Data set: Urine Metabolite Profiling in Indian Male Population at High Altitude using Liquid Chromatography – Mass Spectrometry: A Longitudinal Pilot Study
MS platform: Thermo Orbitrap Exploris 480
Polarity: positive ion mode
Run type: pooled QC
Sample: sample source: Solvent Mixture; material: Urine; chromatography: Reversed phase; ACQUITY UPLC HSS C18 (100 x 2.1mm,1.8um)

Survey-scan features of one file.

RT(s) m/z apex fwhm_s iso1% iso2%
307 167.0705 3.1e6 5 - -
307 261.0795 3.0e6 4 - -
307 123.0806 2.8e6 5 - -
307 207.0655 2.5e6 4 - -
307 107.0493 2.2e6 6 - -
307 214.0536 2.2e6 5 - -
307 437.1773 2.1e6 9 37 -
308 344.1347 3.8e6 4 - -
308 144.1021 3.8e6 5 - -
308 339.1080 3.0e6 5 - -
308 369.0823 2.8e6 4 - -
308 172.0971 2.4e6 8 - -
308 358.1139 2.4e6 6 - -
308 320.1167 2.2e6 4 - -
308 456.2237 2.2e6 3 - -
308 179.0706 2.1e6 6 - -
309 545.1381 1.3e7 4 23 6
309 409.1648 9.4e6 4 26 -
309 279.1014 8.3e6 4 - -
309 182.0814 6.3e6 6 - -
309 278.1062 6.0e6 5 - -
309 290.1967 5.3e6 5 - -
309 441.1512 4.5e6 6 20 -
309 170.0603 4.2e6 4 - -
309 578.1877 3.7e6 5 - -
309 310.1654 3.4e6 4 - -
309 144.0810 3.1e6 4 - -
309 203.0819 2.9e6 5 - -
310 344.2285 1.5e7 4 13 -
310 344.2074 7.8e6 7 18 -
310 327.2019 4.4e6 4 - -
310 401.2038 3.5e6 5 - -
310 119.0857 3.0e6 6 - -
310 305.1248 2.6e6 5 - -
310 230.1026 2.6e6 5 26 -
310 360.1773 2.3e6 4 - -
310 195.0768 2.2e6 4 - -
310 280.1916 2.2e6 4 - -
310 280.1297 2.0e6 4 - -
311 225.1237 5.5e6 5 - -
311 304.0491 4.9e6 4 - -
311 244.1315 4.5e6 5 - -
311 566.2273 4.2e6 5 - -
311 198.1127 2.4e6 5 - -
311 330.1917 2.0e6 4 - -
312 129.0660 1.5e7 4 - -
312 174.1491 1.0e7 3 - -
312 225.0616 5.8e6 3 - -
312 136.0755 5.4e6 4 - -
312 507.2448 4.8e6 4 - -
312 381.1766 3.2e6 5 - -
312 344.1821 3.2e6 4 - -
312 251.1283 2.5e6 4 - -
312 303.1014 2.2e6 3 - -
313 147.0766 1.4e7 4 - -
313 342.1916 8.7e6 5 20 -
313 390.1401 4.4e6 4 - -
313 762.8706 2.5e6 7 - -
313 269.1500 3.2e6 6 - -
313 404.2286 3.2e6 3 - -
314 219.1131 1.6e7 7 19 -
314 101.0710 8.5e6 7 - -
314 329.2075 6.9e6 5 - -
314 226.3728 4.7e6 9 - -
314 358.2076 3.6e6 5 - -
314 831.2877 3.5e6 6 - -
314 416.1479 3.4e6 5 - -
314 832.2912 3.1e6 5 - -
315 303.0745 9.1e6 7 - -
315 226.3703 7.8e6 4 - -
315 220.0971 7.7e6 7 - -
315 310.1765 7.6e6 7 16 -
315 393.1524 5.5e6 8 - -
315 236.1649 4.9e6 4 - -
315 527.2507 3.7e6 8 - -
315 436.2085 3.3e6 4 - -
315 102.0551 2.8e6 8 - -
316 381.1883 1.7e7 5 15 9
316 789.3056 4.1e6 4 - -
316 525.1948 4.0e6 5 - -
317 185.0811 3.5e6 5 - -
317 318.1009 2.9e6 5 - -
318 427.1580 1.7e7 4 12 -
318 115.0755 1.5e7 5 - -
318 217.1073 3.7e6 4 - -
318 181.0974 2.1e6 5 - -
319 316.2123 1.7e7 4 16 -
319 481.2091 5.7e6 5 30 -
319 241.1074 4.4e6 4 - -
319 147.0443 4.2e6 4 - -
319 259.1180 3.2e6 4 - -
320 372.1871 1.8e7 4 11 -
320 245.0924 1.0e7 5 15 -
320 304.2123 9.8e6 10 17 -
320 203.0818 6.8e6 5 - -
320 157.0762 6.6e6 5 - -
320 144.0810 6.2e6 4 - -
320 401.2038 5.7e6 6 - -
320 320.1610 5.2e6 4 - -
320 175.0868 4.1e6 4 - -
320 400.2185 3.5e6 4 - -
320 316.1217 3.5e6 4 - -
320 320.1246 3.4e6 5 - -
320 402.1401 3.3e6 4 - -
320 290.1967 2.6e6 5 - -
320 158.0602 2.2e6 5 - -
320 260.0591 2.1e6 4 - -
321 229.1550 1.4e7 4 9 5
321 221.0924 6.2e6 5 14 -
321 326.1174 5.7e6 5 - -
321 285.0851 4.0e6 5 - -
321 274.1112 3.7e6 5 - -
321 328.1759 3.7e6 5 - -
321 132.1021 3.4e6 5 - -
321 287.1063 3.2e6 6 - -
321 418.1716 2.6e6 6 - -
321 434.2326 2.6e6 6 - -
321 339.1080 2.3e6 5 - -
321 358.1979 2.3e6 4 - -
321 334.1501 2.2e6 4 - -
321 387.2020 2.1e6 4 - -
322 182.0814 6.4e6 5 - -
322 360.1296 6.3e6 4 - -
322 459.2245 3.3e6 4 - -
322 107.0493 3.2e6 7 - -
322 303.1443 2.9e6 5 - -
322 243.1229 2.7e6 5 - -
322 164.0378 2.5e6 7 - -
322 270.0800 2.5e6 5 - -
322 403.1355 2.2e6 4 - -
322 332.2184 2.0e6 5 - -
323 246.1703 1.4e7 5 - -
323 229.0645 5.9e6 5 - -
323 244.1316 5.8e6 5 - -
323 281.0902 3.8e6 5 - -
323 264.1268 3.3e6 4 - -
323 288.1923 2.3e6 5 - -
323 255.0802 2.0e6 4 - -
324 507.2435 1.2e7 4 23 -
324 147.0766 1.0e7 6 - -
324 255.1343 6.0e6 6 11 -
324 356.1939 5.6e6 5 - -
324 131.0534 4.1e6 5 - -
324 324.1811 4.0e6 4 - -
324 485.2615 2.8e6 4 - -
324 101.0710 2.5e6 6 - -
324 403.1717 2.3e6 7 - -
325 105.0336 2.0e7 43 - -
325 314.1967 1.6e7 5 17 -
325 342.0695 4.9e6 5 - -
325 371.2283 3.3e6 4 - -
325 197.1287 3.1e6 7 - -
325 452.1593 2.9e6 5 - -
325 287.1495 2.6e6 13 - -
325 169.0861 2.5e6 14 - -
325 306.0483 2.4e6 4 - -
325 390.1226 2.3e6 4 - -
325 393.2120 2.1e6 5 - -
326 310.1654 6.8e6 4 - -
326 323.1542 3.6e6 5 - -
326 147.0806 3.6e6 6 - -
326 285.1338 2.9e6 10 - -
327 225.1118 6.9e6 12 - -
327 346.1979 5.3e6 8 13 -
327 428.1957 3.6e6 4 - -
327 393.1587 3.3e6 4 - -
327 261.1337 3.3e6 5 - -
327 304.1219 3.2e6 8 - -
327 440.1925 2.7e6 5 - -
327 345.1550 2.5e6 7 - -
327 166.0865 2.4e6 7 - -
327 376.1610 2.3e6 6 - -
328 340.1760 1.7e7 4 16 -
328 330.2281 1.3e7 5 19 -
328 274.1113 1.2e7 5 - -
328 423.1803 7.3e6 5 27 -
328 348.2387 5.6e6 5 - -
328 304.1396 4.9e6 5 - -
328 608.3134 4.1e6 4 - -
328 199.0968 4.0e6 8 - -
328 293.1172 4.0e6 4 - -
328 155.0705 3.6e6 5 - -
329 284.0956 1.6e7 5 13 -
329 269.1500 7.7e6 5 - -
329 339.0508 5.7e6 5 14 -
329 218.1754 4.2e6 4 - -
329 315.1556 3.7e6 5 - -
329 163.0392 3.7e6 5 - -
329 385.1138 3.4e6 5 - -
329 267.1807 3.2e6 6 - -
329 209.0812 3.0e6 5 - -
329 172.0971 2.9e6 6 - -
329 220.0972 2.7e6 5 - -
329 217.1074 2.7e6 7 - -
329 279.1344 2.3e6 4 - -
330 402.2342 1.8e7 5 - -
330 228.1598 1.5e7 5 - -
330 210.1492 7.2e6 5 - -
330 339.1080 4.1e6 5 - -
330 149.0235 4.0e6 7 - -
